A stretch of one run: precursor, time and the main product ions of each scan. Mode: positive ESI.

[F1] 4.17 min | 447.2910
(447.290,100)
(431.286,27)
(426.455,14)
(410.025,14)
(373.232,11)
(341.228,21)
(307.764,21)
(296.888,19)
(278.884,6)
(278.017,17)
(271.702,8)
(202.105,19)
(195.088,28)
(187.110,23)
(175.929,22)
(166.164,24)
(164.917,14)
(149.016,26)
(121.087,23)
(108.998,23)

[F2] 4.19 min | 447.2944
(447.292,100)
(445.260,12)
(443.842,13)
(372.137,10)
(371.281,16)
(347.273,17)
(346.872,19)
(346.239,16)
(344.142,10)
(341.228,14)
(339.179,12)
(326.213,5)
(309.194,9)
(276.132,13)
(250.113,12)
(246.131,13)
(239.008,18)
(234.885,15)
(208.111,18)
(199.081,11)
(175.083,19)
(174.094,14)
(166.166,9)
(158.093,15)
(149.023,15)
(133.074,15)
(123.115,13)
(102.957,19)

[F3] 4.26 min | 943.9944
(944.001,100)
(943.987,35)
(922.024,38)
(902.006,16)
(881.986,14)
(855.932,14)
(849.220,13)
(829.351,16)
(803.911,14)
(802.619,23)
(750.639,15)
(716.722,16)
(690.589,18)
(689.774,22)
(682.876,23)
(669.786,16)
(651.026,16)
(631.101,22)
(549.245,19)
(503.069,15)
(500.862,17)
(480.503,26)
(452.420,16)
(424.985,25)
(395.482,16)
(381.786,13)
(368.972,29)
(356.243,17)
(280.925,17)
(279.163,17)
(248.761,17)
(238.105,22)
(153.064,16)
(129.988,27)
(122.980,19)
(107.966,24)

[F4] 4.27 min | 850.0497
(836.588,13)
(810.028,14)
(809.020,20)
(808.975,14)
(808.166,14)
(808.084,13)
(807.991,100)
(807.925,13)
(732.208,12)
(677.003,13)
(655.985,11)
(635.770,13)
(598.913,18)
(589.168,13)
(586.061,14)
(563.981,13)
(563.939,11)
(561.086,12)
(546.822,12)
(543.956,23)
(533.877,11)
(525.933,11)
(505.733,12)
(435.786,21)
(431.943,17)
(389.175,12)
(288.011,10)
(274.983,14)
(273.177,11)
(246.919,12)
(244.896,18)
(221.957,13)
(202.049,12)
(161.029,11)
(156.929,20)
(136.073,13)

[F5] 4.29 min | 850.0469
(808.996,36)
(807.998,100)
(758.512,21)
(730.992,21)
(723.569,16)
(675.967,30)
(666.904,22)
(666.791,18)
(636.648,20)
(635.458,15)
(633.007,22)
(591.257,15)
(583.964,16)
(574.106,18)
(572.143,20)
(564.972,19)
(563.993,38)
(548.144,16)
(547.576,21)
(543.955,15)
(523.947,17)
(496.852,21)
(457.255,16)
(452.966,15)
(390.881,18)
(348.981,16)
(340.915,15)
(319.960,17)
(317.934,17)
(317.852,16)
(271.135,15)
(245.938,29)
(238.950,17)
(236.966,21)
(232.075,14)
(159.065,16)

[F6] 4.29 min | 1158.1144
(975.012,8)
(944.013,9)
(943.043,11)
(932.900,9)
(895.972,9)
(873.301,7)
(855.570,11)
(812.675,8)
(756.682,7)
(733.992,10)
(672.859,11)
(615.198,7)
(590.865,12)
(584.842,9)
(542.957,9)
(461.024,13)
(355.882,9)
(255.114,7)
(241.176,9)
(241.071,10)
(240.108,11)
(239.162,7)
(239.122,9)
(239.088,9)
(238.112,20)
(237.109,100)
(236.734,8)
(236.167,8)
(233.113,8)
(231.133,8)
(203.083,10)
(181.045,14)
(132.034,8)
(97.091,12)
(52.976,9)
(50.951,10)

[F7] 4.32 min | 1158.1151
(994.888,11)
(980.950,10)
(951.601,9)
(944.080,11)
(944.032,15)
(943.979,11)
(928.123,11)
(924.010,12)
(915.662,11)
(830.962,10)
(823.795,9)
(784.572,9)
(778.041,10)
(774.154,11)
(714.028,11)
(682.678,15)
(602.704,10)
(593.694,12)
(569.917,12)
(392.039,11)
(297.004,10)
(295.114,12)
(248.090,10)
(241.170,9)
(241.105,12)
(241.068,13)
(240.090,11)
(238.115,16)
(237.110,100)
(229.788,9)
(219.241,10)
(169.954,14)
(155.060,9)
(149.933,9)
(135.003,9)
(129.096,8)

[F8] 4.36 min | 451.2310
(448.871,24)
(436.506,12)
(427.266,20)
(392.484,18)
(378.007,23)
(375.890,27)
(370.806,26)
(370.197,18)
(367.227,17)
(357.013,10)
(352.432,50)
(337.152,46)
(329.174,34)
(324.848,41)
(316.158,57)
(315.218,9)
(280.899,40)
(255.098,37)
(239.190,31)
(237.103,100)
(219.904,6)
(208.142,46)
(203.105,46)
(191.912,30)
(49.033,5)

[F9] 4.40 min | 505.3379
(505.334,100)
(503.319,7)
(503.225,13)
(487.131,15)
(469.249,6)
(469.150,9)
(442.983,11)
(428.822,12)
(420.170,9)
(402.679,5)
(389.371,16)
(383.939,14)
(364.122,15)
(363.268,9)
(352.896,6)
(343.050,10)
(323.222,10)
(313.196,16)
(303.151,8)
(249.085,17)
(225.162,11)
(190.028,11)
(169.044,4)
(140.829,11)
(133.983,9)
(56.008,5)

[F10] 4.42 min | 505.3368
(505.335,100)
(495.730,6)
(489.400,7)
(483.146,6)
(469.139,11)
(468.460,4)
(464.008,6)
(463.135,7)
(463.126,5)
(463.108,6)
(452.259,5)
(428.859,6)
(411.101,5)
(401.086,5)
(371.918,5)
(330.968,5)
(318.122,5)
(314.328,4)
(313.848,6)
(302.805,6)
(291.103,6)
(286.244,5)
(283.111,6)
(281.089,5)
(275.058,5)
(264.102,7)
(263.094,4)
(246.019,6)
(237.064,7)
(234.120,7)
(234.068,5)
(231.060,5)
(229.095,5)
(227.084,5)
(195.138,5)
(136.971,4)

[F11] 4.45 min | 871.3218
(466.156,2)
(465.154,2)
(450.156,7)
(449.244,1)
(449.152,34)
(448.157,30)
(447.154,100)
(447.070,1)
(431.127,2)
(429.135,2)
(413.112,1)
(385.110,2)
(303.126,1)
(286.116,1)
(285.110,1)
(277.103,1)
(266.105,1)

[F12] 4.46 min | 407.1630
(241.040,13)
(237.166,9)
(225.125,11)
(217.123,12)
(215.035,9)
(205.122,12)
(191.026,9)
(187.116,12)
(183.118,11)
(183.079,13)
(181.097,10)
(173.096,11)
(171.119,13)
(167.023,26)
(166.074,11)
(165.010,22)
(159.116,12)
(159.085,13)
(157.025,12)
(157.010,15)
(155.085,14)
(155.031,13)
(154.073,16)
(153.009,9)
(147.082,10)
(143.083,16)
(143.006,20)
(142.016,11)
(141.070,12)
(141.011,100)
(131.087,12)
(129.073,19)
(125.017,10)
(119.086,13)
(117.070,16)
(91.058,9)

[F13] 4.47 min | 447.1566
(447.153,100)
(429.149,29)
(317.106,31)
(293.029,19)
(291.086,32)
(287.097,19)
(271.081,20)
(245.103,25)
(237.098,20)
(232.081,20)
(213.097,20)
(209.048,47)
(200.989,18)
(197.129,20)
(191.125,22)
(185.046,18)
(183.041,21)
(181.101,20)
(180.039,18)
(179.895,19)
(179.085,19)
(169.101,40)
(168.980,23)
(168.091,20)
(165.065,20)
(155.091,35)
(153.076,22)
(145.067,18)
(143.088,20)
(142.013,19)
(141.008,38)
(134.970,21)
(132.057,43)
(119.081,46)
(117.070,22)
(107.062,20)

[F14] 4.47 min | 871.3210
(815.362,2)
(471.208,2)
(467.154,2)
(466.154,3)
(465.155,5)
(451.154,3)
(450.242,2)
(450.157,6)
(449.151,35)
(448.732,2)
(448.157,27)
(447.245,2)
(447.154,100)
(438.779,2)
(431.154,2)
(413.107,2)
(411.126,2)
(405.114,2)
(390.090,2)
(385.110,2)
(383.191,2)
(369.078,3)
(368.957,2)
(321.135,2)
(316.987,2)
(302.127,2)
(258.255,2)
(253.049,2)
(251.086,2)
(245.101,2)
(231.166,2)
(219.058,2)
(186.050,2)
(174.173,2)
(171.874,2)
(153.046,2)

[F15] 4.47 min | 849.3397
(809.000,16)
(808.001,94)
(447.157,20)
(279.158,97)
(261.149,100)
(245.143,25)
(244.137,28)
(243.139,61)
(233.159,17)
(226.131,31)
(225.127,28)
(217.125,25)
(215.142,16)
(208.125,30)
(207.137,34)
(201.126,19)
(199.115,31)
(197.132,24)
(189.130,37)
(187.112,20)
(183.117,37)
(181.102,23)
(177.091,25)
(173.095,25)
(171.117,27)
(168.109,17)
(166.074,18)
(161.096,49)
(157.096,25)
(155.085,19)
(147.115,32)
(141.008,22)
(133.105,27)
(121.101,17)
(105.070,27)
(68.952,18)

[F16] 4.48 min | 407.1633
(269.074,26)
(225.125,26)
(220.147,27)
(217.159,35)
(210.013,26)
(206.135,26)
(205.118,30)
(202.066,30)
(199.111,38)
(197.099,26)
(193.042,43)
(187.993,31)
(187.116,33)
(183.113,39)
(169.013,27)
(167.091,27)
(167.024,51)
(165.075,28)
(165.009,64)
(159.080,27)
(153.009,40)
(143.009,36)
(141.070,26)
(141.009,100)
(139.031,28)
(136.085,29)
(132.058,48)
(131.085,26)
(130.077,29)
(127.028,35)
(125.017,40)
(117.072,29)
(115.061,27)
(103.062,26)
(96.080,26)
(91.050,34)

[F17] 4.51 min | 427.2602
(427.258,100)
(410.234,16)
(409.227,16)
(407.200,15)
(382.260,30)
(381.255,77)
(374.733,19)
(353.190,34)
(347.021,18)
(336.254,20)
(335.149,15)
(331.211,15)
(328.377,16)
(325.193,20)
(307.244,21)
(298.980,14)
(295.196,14)
(236.109,18)
(205.144,24)
(200.135,16)
(191.117,83)
(189.102,17)
(177.127,15)
(176.995,21)
(175.096,16)
(172.075,16)
(171.064,18)
(160.084,17)
(159.991,18)
(158.033,27)
(151.117,26)
(149.120,19)
(147.067,20)
(121.068,20)
(93.865,15)
(92.082,17)

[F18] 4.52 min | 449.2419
(449.240,100)
(447.288,35)
(447.228,14)
(405.203,14)
(392.177,15)
(386.099,14)
(370.350,19)
(369.003,10)
(366.797,6)
(355.038,13)
(347.210,16)
(323.222,18)
(320.729,17)
(315.186,14)
(310.893,9)
(288.159,17)
(287.067,7)
(285.074,8)
(284.983,15)
(279.117,13)
(257.782,24)
(254.056,15)
(250.888,4)
(250.195,13)
(250.173,9)
(240.003,6)
(231.781,15)
(212.951,11)
(212.084,17)
(211.082,18)
(191.119,16)
(185.081,15)
(182.833,8)
(179.954,21)
(161.095,13)
(110.069,16)

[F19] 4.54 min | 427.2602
(427.256,63)
(410.254,13)
(381.250,68)
(379.111,15)
(373.201,13)
(371.199,14)
(366.236,15)
(353.184,15)
(343.183,16)
(335.178,13)
(325.193,14)
(313.115,16)
(287.984,12)
(280.205,17)
(253.140,12)
(251.964,15)
(250.192,14)
(245.136,13)
(236.881,16)
(219.203,16)
(218.099,12)
(192.119,19)
(191.118,100)
(190.097,14)
(179.141,12)
(167.140,13)
(153.106,12)
(149.125,14)
(149.091,14)
(148.076,42)
(143.096,19)
(135.080,14)
(125.097,13)
(121.098,11)
(117.055,14)
(69.996,12)

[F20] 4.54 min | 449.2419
(449.241,100)
(447.272,13)
(429.263,11)
(419.913,12)
(393.187,14)
(392.788,10)
(392.192,18)
(377.141,11)
(375.940,16)
(369.917,22)
(356.017,11)
(347.050,12)
(341.261,12)
(331.203,10)
(330.201,11)
(314.144,10)
(304.928,11)
(290.126,17)
(286.187,15)
(280.922,14)
(267.203,18)
(258.972,10)
(251.190,16)
(242.142,12)
(241.084,11)
(215.117,21)
(213.099,39)
(212.092,49)
(212.063,14)
(211.090,13)
(208.076,18)
(172.109,16)
(160.129,12)
(156.946,20)
(149.025,15)
(80.965,13)

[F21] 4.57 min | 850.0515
(808.998,17)
(808.002,100)
(797.080,16)
(735.379,16)
(676.964,15)
(676.011,16)
(655.990,31)
(654.804,18)
(635.965,14)
(633.418,17)
(583.558,17)
(566.279,18)
(566.080,20)
(563.956,14)
(543.951,18)
(527.962,19)
(520.933,14)
(503.944,19)
(500.572,14)
(490.824,13)
(479.025,16)
(472.955,17)
(451.954,15)
(432.841,16)
(431.977,24)
(431.939,13)
(401.996,25)
(340.926,17)
(328.969,17)
(325.961,22)
(320.925,15)
(319.917,15)
(303.356,13)
(250.179,13)
(234.967,22)
(216.035,14)

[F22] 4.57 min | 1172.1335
(944.990,5)
(944.009,11)
(927.213,5)
(907.753,6)
(873.143,5)
(839.307,6)
(777.124,5)
(755.560,5)
(649.904,7)
(630.981,6)
(625.001,5)
(609.775,4)
(549.175,6)
(534.903,7)
(532.986,7)
(525.217,7)
(504.753,6)
(498.202,5)
(495.287,6)
(346.235,7)
(284.137,5)
(273.151,5)
(254.171,4)
(252.130,12)
(251.126,100)
(250.178,7)
(248.165,5)
(248.143,4)
(247.125,4)
(212.817,7)
(200.786,6)
(154.003,8)
(145.113,7)
(135.007,6)
(119.018,4)
(55.927,5)

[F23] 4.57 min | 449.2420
(449.239,100)
(440.181,51)
(435.338,51)
(415.337,35)
(406.779,43)
(405.235,37)
(402.164,55)
(378.135,36)
(365.182,42)
(359.254,37)
(356.032,45)
(355.011,35)
(331.008,34)
(323.229,35)
(301.121,42)
(297.121,22)
(297.097,53)
(276.106,43)
(251.125,29)
(240.091,55)
(235.272,24)
(223.106,37)
(222.913,41)
(213.108,29)
(212.118,56)
(212.088,49)
(202.114,43)
(172.059,43)
(169.047,49)
(149.028,60)

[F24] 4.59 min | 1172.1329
(944.015,9)
(943.049,5)
(922.035,5)
(917.976,5)
(843.245,5)
(829.047,11)
(814.089,5)
(791.096,6)
(771.835,5)
(766.690,7)
(710.671,7)
(663.014,7)
(653.969,6)
(551.911,4)
(528.877,5)
(449.251,4)
(268.112,5)
(257.073,7)
(253.882,6)
(253.132,6)
(252.133,15)
(251.125,100)
(251.067,8)
(250.214,6)
(250.169,7)
(249.147,6)
(245.900,7)
(242.188,5)
(241.922,5)
(239.190,6)
(204.842,6)
(200.003,7)
(156.949,5)
(135.003,5)
(133.980,6)
(107.966,6)

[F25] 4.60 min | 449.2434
(449.237,100)
(447.300,10)
(445.260,11)
(421.239,15)
(395.189,14)
(393.186,12)
(392.176,14)
(378.139,16)
(377.162,38)
(370.955,16)
(341.235,21)
(323.233,12)
(300.051,14)
(295.210,16)
(293.015,18)
(279.117,13)
(252.084,20)
(251.165,7)
(249.198,22)
(240.077,29)
(235.196,14)
(229.053,23)
(224.071,18)
(222.094,12)
(213.097,52)
(212.093,57)
(211.087,16)
(202.114,20)
(201.122,18)
(189.034,14)
(103.054,14)

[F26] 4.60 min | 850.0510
(813.380,17)
(809.010,35)
(807.996,100)
(686.052,17)
(675.969,24)
(620.526,16)
(584.958,16)
(563.975,17)
(558.068,20)
(550.916,17)
(530.938,17)
(524.738,28)
(492.726,24)
(489.806,16)
(466.554,16)
(465.226,23)
(460.205,17)
(457.485,17)
(451.950,15)
(435.857,17)
(431.940,23)
(429.032,16)
(388.029,15)
(372.148,19)
(372.095,17)
(370.967,15)
(320.947,21)
(311.125,21)
(273.924,25)
(251.134,16)
(249.905,17)
(210.972,23)
(175.998,18)
(166.028,23)
(155.976,24)
(117.104,29)

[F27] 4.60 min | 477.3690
(475.306,10)
(404.890,10)
(393.237,3)
(342.243,9)
(324.210,11)
(323.236,11)
(305.137,11)
(300.886,5)
(295.182,3)
(268.060,5)
(267.156,13)
(266.154,26)
(262.839,11)
(255.162,12)
(254.041,3)
(252.837,7)
(252.198,10)
(252.128,13)
(251.879,5)
(251.183,43)
(251.122,21)
(250.875,12)
(250.179,100)
(238.117,11)
(211.134,10)
(210.128,34)
(203.832,11)
(203.151,9)
(194.097,10)
(191.108,11)
(171.191,15)
(160.944,13)
(152.950,9)
(116.930,13)
(57.934,16)

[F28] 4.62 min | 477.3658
(449.327,5)
(409.034,8)
(392.827,7)
(356.900,7)
(341.232,7)
(325.757,6)
(286.163,6)
(267.155,7)
(266.161,6)
(252.879,4)
(252.188,8)
(252.160,7)
(252.133,6)
(251.177,21)
(251.125,24)
(251.014,6)
(250.787,3)
(250.270,6)
(250.178,100)
(249.915,3)
(249.140,9)
(249.028,7)
(224.849,5)
(224.127,8)
(212.901,6)
(210.120,8)
(210.091,4)
(205.952,5)
(188.872,5)
(183.159,8)
(182.895,9)
(128.876,4)
(103.124,8)
(98.868,7)
(51.895,6)
(49.986,7)

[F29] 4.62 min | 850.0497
(808.989,20)
(808.001,100)
(804.301,17)
(780.396,24)
(776.010,17)
(725.497,14)
(675.976,14)
(671.915,18)
(655.950,14)
(645.973,14)
(624.971,15)
(592.913,17)
(567.681,14)
(543.953,15)
(520.920,17)
(519.014,15)
(493.513,17)
(493.230,14)
(452.086,16)
(437.046,17)
(432.966,15)
(389.898,14)
(381.945,14)
(364.050,16)
(359.941,18)
(344.903,19)
(328.972,15)
(320.947,21)
(319.963,15)
(299.927,16)
(266.007,12)
(251.127,30)
(226.952,19)
(203.105,16)
(145.101,17)
(111.071,13)

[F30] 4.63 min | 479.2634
(441.284,13)
(419.171,9)
(387.089,9)
(371.872,13)
(356.893,3)
(356.866,8)
(350.869,11)
(325.333,8)
(321.914,9)
(306.122,10)
(301.155,8)
(266.147,12)
(253.267,7)
(252.182,15)
(251.186,19)
(251.128,40)
(251.001,3)
(250.866,8)
(250.176,100)
(250.097,2)
(249.016,8)
(233.143,12)
(222.230,2)
(204.003,10)
(202.108,14)
(198.127,6)
(183.140,8)
(169.855,9)
(163.878,12)
(121.070,10)

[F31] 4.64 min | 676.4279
(662.471,5)
(633.173,9)
(583.909,12)
(488.287,14)
(486.907,9)
(486.846,10)
(461.080,9)
(451.254,23)
(450.247,31)
(449.236,100)
(448.880,9)
(445.823,11)
(436.061,13)
(432.726,9)
(424.805,9)
(414.697,17)
(411.275,9)
(405.171,9)
(392.157,14)
(368.120,12)
(360.901,8)
(351.869,8)
(350.787,9)
(306.906,11)
(301.176,10)
(280.065,8)
(267.083,10)
(241.084,11)
(240.093,11)
(202.117,18)
(193.108,10)
(186.052,15)
(170.941,6)
(170.063,16)
(163.069,11)
(146.078,8)

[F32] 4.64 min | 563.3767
(563.372,100)
(561.378,8)
(560.511,6)
(560.190,7)
(507.144,8)
(487.320,9)
(475.304,6)
(469.133,6)
(450.238,10)
(449.225,7)
(446.845,6)
(436.169,9)
(432.237,5)
(426.024,8)
(389.234,7)
(387.136,12)
(368.113,10)
(353.143,9)
(347.744,8)
(339.081,9)
(321.079,6)
(302.172,8)
(295.176,8)
(271.148,5)
(268.180,8)
(251.143,13)
(236.067,9)
(229.978,8)
(226.952,10)
(205.929,13)
(203.029,6)
(190.921,11)
(135.003,7)
(132.054,11)
(120.954,11)
(93.059,12)

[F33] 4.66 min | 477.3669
(475.300,7)
(475.270,6)
(447.010,6)
(431.138,8)
(414.024,6)
(403.938,6)
(359.224,8)
(341.228,3)
(324.171,2)
(314.116,6)
(313.200,5)
(308.113,7)
(300.779,3)
(266.157,5)
(264.138,6)
(255.114,6)
(252.716,4)
(252.182,15)
(251.178,17)
(251.128,7)
(250.255,3)
(250.178,100)
(250.031,5)
(249.993,2)
(249.226,5)
(247.100,8)
(238.114,6)
(231.211,6)
(226.032,3)
(223.130,9)
(215.091,5)
(211.171,9)
(186.030,7)
(181.010,3)
(130.911,8)
(79.016,8)

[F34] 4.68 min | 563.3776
(563.376,100)
(561.402,3)
(551.159,2)
(513.244,2)
(504.168,2)
(503.065,3)
(498.446,2)
(497.456,3)
(489.969,2)
(488.296,3)
(471.355,2)
(462.877,2)
(459.739,2)
(458.456,2)
(453.954,2)
(452.848,2)
(441.405,2)
(433.177,3)
(428.365,2)
(403.666,2)
(375.165,2)
(360.119,2)
(357.977,2)
(350.373,2)
(349.829,3)
(342.056,2)
(335.287,2)
(299.355,2)
(298.884,2)
(298.076,2)
(295.155,2)
(255.146,2)
(252.998,2)
(245.155,2)
(215.103,2)
(207.070,2)

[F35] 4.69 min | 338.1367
(331.207,11)
(314.211,21)
(311.199,13)
(294.052,20)
(292.242,14)
(290.252,12)
(279.160,12)
(277.908,20)
(274.874,7)
(265.054,19)
(264.028,12)
(245.033,12)
(240.176,11)
(225.151,19)
(184.965,17)
(183.900,3)
(150.026,8)
(148.024,100)
(146.994,6)
(146.059,15)
(134.059,16)
(123.128,16)
(99.042,10)

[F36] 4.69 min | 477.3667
(475.306,13)
(474.311,8)
(463.340,9)
(436.090,10)
(434.848,9)
(433.306,10)
(431.294,13)
(352.881,10)
(347.202,9)
(319.881,4)
(315.925,8)
(311.143,12)
(302.151,11)
(285.124,10)
(256.964,12)
(255.155,14)
(251.183,16)
(250.214,5)
(250.177,100)
(247.141,13)
(245.872,9)
(236.982,12)
(224.107,12)
(217.115,12)
(206.775,9)
(204.962,11)
(169.091,9)
(161.199,9)
(109.889,3)
(109.844,2)
(108.926,12)
(107.101,4)
(93.076,15)
(91.979,13)
(76.898,12)

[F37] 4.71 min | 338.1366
(302.867,4)
(284.936,8)
(262.078,20)
(256.272,24)
(249.100,7)
(237.052,26)
(229.110,20)
(217.861,27)
(202.105,15)
(179.079,16)
(153.125,21)
(150.091,18)
(149.020,15)
(148.050,19)
(148.027,100)
(147.064,8)
(146.909,20)
(146.098,18)
(143.096,20)
(141.026,9)
(121.044,15)
(116.058,19)
(102.092,20)
(101.019,20)
(91.884,13)

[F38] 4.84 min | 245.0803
(212.994,47)
(200.113,56)
(189.228,18)
(188.102,49)
(187.095,100)
(187.009,42)
(172.086,38)
(171.100,42)
(164.988,61)
(159.116,30)
(158.086,39)
(134.096,57)
(132.105,66)
(132.080,48)
(129.071,52)
(120.080,47)
(119.927,41)
(116.004,32)
(115.963,61)
(113.094,53)
(106.078,65)

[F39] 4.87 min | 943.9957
(943.995,100)
(903.047,26)
(835.737,14)
(784.751,14)
(755.611,14)
(741.979,19)
(704.726,13)
(698.773,19)
(697.007,12)
(694.157,19)
(686.955,14)
(685.839,18)
(657.956,17)
(643.356,13)
(634.817,16)
(627.921,10)
(571.063,9)
(561.016,20)
(556.804,18)
(539.915,22)
(537.762,16)
(509.936,14)
(488.143,9)
(448.248,18)
(430.782,27)
(414.276,18)
(412.216,31)
(404.202,24)
(385.060,22)
(355.267,10)
(295.309,28)
(273.302,12)
(273.276,19)
(247.160,27)
(135.003,26)
(132.872,16)

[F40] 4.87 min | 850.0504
(817.427,13)
(811.015,15)
(809.006,28)
(808.001,100)
(807.839,17)
(788.491,14)
(770.388,34)
(751.049,15)
(693.999,19)
(686.100,18)
(684.464,15)
(677.965,14)
(637.825,15)
(636.021,21)
(627.981,17)
(608.140,14)
(596.724,16)
(564.992,22)
(543.950,18)
(541.271,16)
(540.646,16)
(513.168,15)
(490.763,20)
(482.002,17)
(471.952,19)
(431.956,15)
(388.944,23)
(372.091,19)
(349.216,15)
(349.000,20)
(309.211,14)
(299.927,14)
(248.200,26)
(158.968,26)
(158.016,22)
(143.120,27)

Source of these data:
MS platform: maXis
Study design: A library of known pharmacologically active compounds was pooled by plate row and analysed by LC-MS/MS to build reference spectra for a spectral library. Each run holds a pool of compounds from one library stock plate, with no biological comparison.
Run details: run type: standard; extract: methanol; dose: 10 µM
Project: NIH Pharmacologically Active Library
